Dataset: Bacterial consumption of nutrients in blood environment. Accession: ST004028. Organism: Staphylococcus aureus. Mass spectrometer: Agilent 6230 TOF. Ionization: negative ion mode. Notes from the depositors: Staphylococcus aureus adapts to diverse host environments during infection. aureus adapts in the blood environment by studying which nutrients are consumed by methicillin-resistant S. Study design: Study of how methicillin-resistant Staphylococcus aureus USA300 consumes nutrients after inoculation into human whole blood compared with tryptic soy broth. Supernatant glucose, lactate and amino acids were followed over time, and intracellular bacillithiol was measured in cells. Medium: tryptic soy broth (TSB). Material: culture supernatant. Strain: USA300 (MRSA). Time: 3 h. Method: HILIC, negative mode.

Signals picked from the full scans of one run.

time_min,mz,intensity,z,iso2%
5.30,248.959,1.1e6,1,2
5.30,180.972,8.5e5,1,1
5.30,316.947,7.3e5,1,2
5.30,384.934,5.1e5,1,3
5.30,452.921,3.0e5,1,4
5.30,520.909,2.6e5,1,3
5.30,588.896,1.8e5,1,4
5.30,184.058,1.1e5,-,-
5.30,252.045,7.1e4,1,-
5.30,320.032,5.4e4,-,-
5.37,928.833,5.8e4,-,-
5.50,549.166,1.1e5,1,9
5.63,170.042,6.9e4,-,-
6.00,189.087,5.9e4,1,-
6.10,156.026,1.1e5,-,-
6.13,224.014,7.9e4,-,-
6.20,225.060,6.0e4,-,-
6.23,260.124,6.3e4,1,-
6.25,112.039,7.9e4,-,-
6.30,135.970,1.3e5,-,-
6.42,144.922,1.9e5,-,-
6.47,132.922,1.0e5,1,-
6.67,791.488,2.4e5,1,13
6.68,723.501,3.7e5,1,12
6.68,713.472,3.4e5,1,43
6.98,175.071,1.3e5,1,-
7.07,309.132,9.2e4,1,39
7.08,319.161,7.6e5,1,3
7.08,387.148,4.6e5,1,3
7.08,273.155,9.8e4,1,3
7.35,131.045,1.2e5,1,-
7.52,711.219,1.1e5,1,10
7.52,795.180,6.9e4,1,17
7.72,196.945,9.1e4,-,-
8.02,966.000,4.8e5,-,-
8.08,967.003,1.1e5,-,-
8.10,128.958,3.3e5,-,-
8.33,216.933,6.2e4,-,-
8.68,174.087,6.9e4,1,-
8.70,264.933,7.8e4,-,-
8.73,298.150,1.2e5,-,-
8.75,949.669,1.2e5,1,19
8.76,1017.657,7.6e4,1,20
8.78,939.640,1.1e5,1,47
8.80,366.138,7.0e4,1,-
8.93,119.035,1.6e5,-,-
8.95,112.039,6.5e4,-,-
8.96,180.971,1.4e5,-,-
9.00,279.108,1.3e5,-,-
9.01,233.099,6.0e4,1,-
9.03,242.113,8.6e4,1,-
9.05,214.047,1.6e5,-,-
9.10,728.343,5.6e4,1,17
9.15,403.182,1.5e5,1,-
9.20,499.251,5.7e4,1,-
9.25,543.277,3.0e5,1,6
9.25,164.037,9.5e4,1,-
9.30,506.235,1.6e5,1,6
9.31,542.212,7.5e4,-,-
9.36,317.145,7.1e5,1,3
9.38,353.122,1.0e5,1,38
9.46,295.076,6.4e4,-,-
9.46,259.103,5.5e4,1,-
9.48,265.093,6.1e5,1,2
9.50,301.069,1.9e5,1,35
9.50,339.106,1.9e5,1,35
9.50,379.086,1.7e5,1,-
9.50,613.265,1.4e5,1,13
9.50,303.129,1.1e5,1,-
9.51,586.283,2.8e5,1,8
9.51,503.192,1.0e5,1,10
9.51,541.229,6.4e4,1,14
9.56,256.129,1.2e5,1,-
9.58,292.105,1.3e5,1,33
9.58,494.228,5.7e4,1,10
9.61,319.124,2.0e5,1,-
9.61,355.101,2.0e5,1,34
9.61,559.235,1.1e5,1,8
9.61,557.223,9.5e4,1,-
9.70,321.080,1.5e5,-,-
9.70,549.215,1.3e5,1,6
9.71,238.092,6.2e4,-,-
9.73,243.064,8.7e4,-,-
9.78,269.080,9.4e5,1,33
9.78,237.090,5.5e5,-,-
9.78,471.202,3.6e5,-,-
9.83,279.108,2.2e5,1,-
9.83,296.098,1.3e5,-,-
9.83,1077.593,9.3e4,1,23
9.83,472.204,9.1e4,-,-
9.83,233.100,7.9e4,1,-
9.88,347.096,1.8e6,1,2
10.01,414.198,1.7e5,1,4
10.01,351.091,9.5e4,1,3
10.10,293.048,6.0e4,-,-
10.11,180.971,9.2e4,1,-
10.13,132.867,1.1e5,-,-
10.18,628.307,1.5e5,1,8
10.18,237.983,1.0e5,-,-
10.23,399.154,1.3e5,1,39
10.23,477.171,5.3e4,1,-
10.25,461.181,9.8e4,1,-
10.26,259.059,2.4e5,1,35
10.28,337.075,4.7e5,1,3
10.28,286.078,6.3e4,1,32
10.30,135.970,1.5e5,-,-
10.31,626.297,5.6e5,1,-
10.36,132.922,7.6e4,1,-
10.40,134.864,1.2e5,-,-
10.43,144.922,1.9e5,1,-
10.43,134.889,9.3e4,1,-
10.45,82.971,4.8e5,-,-
10.50,80.975,1.4e6,-,-
10.50,61.988,2.0e5,-,-
10.53,955.971,3.4e5,1,-
10.58,957.969,1.2e5,1,-
10.58,208.971,8.5e4,-,-
10.60,429.128,1.0e5,1,35
10.66,286.070,4.8e5,1,34
10.66,364.086,4.4e5,1,3
10.66,488.192,2.0e5,1,9
10.66,313.089,8.3e4,1,3
10.68,660.309,8.3e4,1,11
10.78,532.236,8.2e4,1,7
10.83,300.085,4.7e5,1,34
10.83,378.102,3.3e5,1,3
10.83,502.207,1.6e5,1,8
10.83,275.123,1.3e5,1,-
10.83,327.104,7.1e4,1,-
10.93,580.309,8.5e5,1,7
10.96,698.310,7.7e4,1,-
11.05,248.959,5.1e5,-,-
11.05,170.943,9.7e4,-,-
11.06,373.065,2.3e5,1,-
11.06,197.962,9.0e4,-,-
11.06,497.171,6.6e4,-,-
11.06,305.078,6.4e4,1,9
11.08,96.960,1.5e5,-,-
11.08,295.049,1.4e5,1,-
11.08,322.068,6.2e4,-,-
11.10,102.956,7.7e4,-,-
11.28,263.090,2.8e5,1,38
11.28,341.106,1.5e5,-,-
11.30,465.212,1.3e5,1,9
11.33,190.037,2.9e5,1,33
11.33,303.121,1.9e5,1,34
11.33,505.243,8.8e4,1,13
11.33,283.103,5.9e4,1,-
11.33,673.316,5.8e4,1,-
11.35,687.419,3.9e5,1,11
11.35,381.138,3.8e5,-,-
11.35,392.159,2.7e5,1,-
11.35,524.247,1.6e5,1,6
11.35,217.056,6.7e4,1,-
11.35,453.210,5.4e4,1,11
11.36,268.054,1.1e6,-,-
11.36,309.130,1.0e6,1,2
11.36,422.214,1.5e5,-,-
11.36,477.281,8.3e4,1,-
11.38,574.335,1.2e6,1,7
11.38,688.331,1.1e5,1,10
11.38,387.223,9.4e4,1,-
11.41,267.145,6.7e5,-,-
11.43,154.061,1.5e6,1,1
11.43,268.144,1.1e5,1,-
11.43,567.332,8.7e4,1,-
11.43,521.325,7.7e4,1,-
11.43,328.172,7.3e4,1,-
11.43,393.219,5.4e4,-,-
11.45,173.103,2.5e5,1,-
11.45,557.304,1.3e5,1,39
11.45,759.425,9.9e4,1,16
11.45,347.214,6.6e4,1,-
11.46,413.250,8.9e4,1,-
11.46,287.095,7.4e4,-,-
11.50,258.181,2.3e5,1,-
11.50,354.177,1.2e5,1,-
11.50,372.174,7.7e4,-,-
11.51,241.093,7.0e5,1,2
11.51,555.350,6.1e5,1,-
11.51,359.228,2.8e5,1,3
11.51,255.109,2.5e5,1,-
11.51,431.181,1.2e5,-,-
11.51,324.166,1.2e5,1,7
11.51,420.233,9.3e4,-,-
11.51,274.139,8.4e4,1,19
11.53,358.157,7.6e4,-,-
11.53,339.090,6.7e4,-,-
11.55,244.165,5.4e5,1,-
11.55,225.098,4.5e5,1,-
11.55,253.129,2.6e5,1,-
11.55,345.213,1.9e5,1,-
11.55,158.979,7.1e4,-,-
11.55,380.141,5.5e4,-,-
11.55,280.141,5.4e4,-,-
11.56,478.191,1.1e5,1,-
11.56,259.077,5.4e4,1,108
11.58,364.198,1.8e6,1,3
11.58,395.203,1.9e5,1,-
11.58,315.202,7.5e4,1,-
11.58,465.245,6.8e4,1,-
11.58,500.174,6.1e4,1,-
11.58,432.185,5.4e4,-,-
11.60,487.287,3.7e5,1,-
11.60,331.197,1.1e5,1,-
11.61,547.287,1.6e5,1,-
11.61,373.191,1.4e5,1,-
11.61,295.049,1.2e5,-,-
11.61,191.102,9.3e4,1,-
11.61,305.078,8.1e4,1,9
11.61,405.177,6.8e4,-,-
11.61,497.171,5.7e4,-,-
11.63,145.097,4.5e5,1,-
11.63,281.072,1.3e5,-,-
11.63,435.234,7.9e4,1,-
11.63,313.184,6.0e4,1,-
11.63,527.316,5.9e4,1,-
11.65,237.090,1.1e6,1,6
11.65,291.202,3.5e5,1,3
11.65,451.230,1.9e5,1,6
11.65,406.217,9.6e4,-,-
11.65,181.073,9.4e4,1,34
11.65,632.340,7.5e4,1,-
11.65,154.061,7.1e4,1,-
11.65,301.187,7.0e4,1,-
11.66,180.972,1.3e5,-,-
11.70,343.126,2.4e5,1,32
11.70,445.230,1.7e5,-,-
11.70,381.188,7.1e4,-,-
11.71,225.098,3.9e5,1,-
11.71,282.121,2.4e5,1,38
11.71,484.243,6.1e4,1,-
11.73,246.145,7.3e5,1,2
11.73,307.150,6.2e5,1,4
11.73,412.255,1.3e5,1,-
11.73,360.138,1.0e5,1,9
11.75,216.134,4.1e5,1,-
11.75,252.111,1.8e5,1,34
11.76,549.278,2.4e5,1,7
11.76,366.138,1.3e5,-,-
11.76,330.127,1.1e5,-,-
11.78,644.308,1.4e5,1,-
11.78,232.129,1.1e5,-,-
11.80,444.228,6.9e5,-,-
11.80,268.104,1.4e5,1,25
11.80,373.065,1.3e5,1,8
11.80,545.259,7.3e4,-,-
11.80,446.229,6.1e4,-,-
11.81,558.220,1.5e5,1,11
11.81,480.205,1.0e5,1,40
11.83,421.143,1.0e5,-,-
11.86,302.100,2.6e5,1,-
11.88,292.071,8.9e4,-,-
11.90,515.265,6.4e4,1,13
11.95,318.096,5.9e4,1,36
11.96,170.832,4.8e5,1,79
11.96,168.835,3.2e5,-,-
11.96,174.827,1.9e5,-,-
12.11,483.292,8.8e4,1,6
12.25,469.276,1.0e5,1,6
12.26,718.352,7.4e4,1,10
12.36,677.336,4.2e5,1,8
12.41,80.975,1.8e6,1,-
12.43,160.841,6.1e5,1,96
12.45,164.835,1.9e5,1,11
12.51,300.122,1.8e5,1,34
12.51,327.141,5.5e4,1,-
12.53,378.138,3.2e5,1,3
12.56,96.960,2.5e5,-,-
12.61,373.065,1.7e5,-,-
12.73,870.413,8.0e4,1,-
12.74,318.132,2.0e5,1,37
12.74,652.341,1.6e5,1,9
12.74,396.149,9.3e4,-,-
12.74,659.372,5.9e4,1,-
12.74,515.318,5.5e4,1,-
12.76,282.156,3.5e5,1,2
12.78,395.240,8.7e4,-,-
12.79,248.959,6.4e5,1,-
12.79,180.972,9.8e4,-,-
12.81,492.293,1.5e5,1,6
12.83,342.179,7.2e4,1,37
12.83,420.195,6.0e4,1,-
12.88,516.231,2.9e5,1,5
12.89,647.271,8.2e4,1,13
13.03,629.352,7.4e4,1,7
13.13,178.976,1.2e5,1,-
13.13,206.971,1.0e5,-,-
13.13,1149.580,1.0e5,1,23
13.13,306.936,8.8e4,-,-
13.14,228.965,5.7e4,-,-
13.16,256.954,2.9e5,1,7
13.18,230.954,5.5e4,1,-
13.23,240.959,8.3e4,1,7
13.81,257.818,9.9e4,-,-
13.98,255.821,9.9e4,-,-
15.39,170.832,5.4e4,-,-
15.44,160.841,3.9e5,1,97
15.44,164.835,1.2e5,-,-
